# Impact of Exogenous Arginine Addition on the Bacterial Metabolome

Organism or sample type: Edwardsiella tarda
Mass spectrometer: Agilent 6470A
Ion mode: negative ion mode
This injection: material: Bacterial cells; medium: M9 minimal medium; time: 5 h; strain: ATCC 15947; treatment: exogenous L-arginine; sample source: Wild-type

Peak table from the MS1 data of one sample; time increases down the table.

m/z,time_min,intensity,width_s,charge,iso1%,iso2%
871.512,10.10,2.4e6,5,1,49,15
893.494,10.10,1.7e6,7,1,46,-
493.209,10.10,1.7e6,11,-,-,-
551.258,10.10,7.7e5,6,-,-,-
115.943,10.10,7.3e5,3,-,-,-
167.010,10.10,4.5e5,11,-,-,-
109.064,10.11,2.3e6,8,-,-,-
185.021,10.11,1.8e6,9,-,-,-
535.176,10.11,6.9e5,9,-,-,-
438.999,10.11,5.6e5,6,-,-,-
109.067,10.11,4.5e5,6,-,-,-
123.077,10.12,3.1e6,5,-,-,-
696.271,10.12,2.0e6,5,1,30,-
123.328,10.12,8.5e5,5,-,-,-
116.930,10.12,7.8e5,9,-,-,-
589.183,10.12,7.3e5,10,1,37,-
550.268,10.12,6.9e5,5,-,-,-
565.209,10.12,6.2e5,10,-,-,-
123.082,10.12,4.8e5,3,-,-,-
592.234,10.13,1.6e6,4,1,46,-
950.551,10.13,1.4e6,4,1,39,-
985.626,10.13,1.3e6,3,1,50,-
123.080,10.13,1.1e6,5,-,-,-
436.096,10.13,9.4e5,4,-,-,-
764.259,10.13,8.1e5,5,1,31,-
832.248,10.13,6.6e5,5,-,-,-
961.482,10.13,6.4e5,8,-,-,-
125.810,10.13,6.3e5,11,-,-,-
561.198,10.13,5.4e5,11,-,-,-
1018.538,10.13,5.2e5,3,1,54,-
473.399,10.13,3.8e5,10,-,-,-
437.982,10.14,2.0e6,7,-,-,-
432.547,10.14,1.9e6,8,-,-,-
118.925,10.14,1.1e6,5,-,-,-
435.186,10.14,1.1e6,8,-,-,-
708.205,10.14,7.8e5,11,1,27,-
267.149,10.14,5.4e5,5,-,-,-
489.057,10.14,5.3e5,3,-,-,-
433.541,10.14,4.4e5,5,-,-,-
435.073,10.14,2.1e6,4,-,-,-
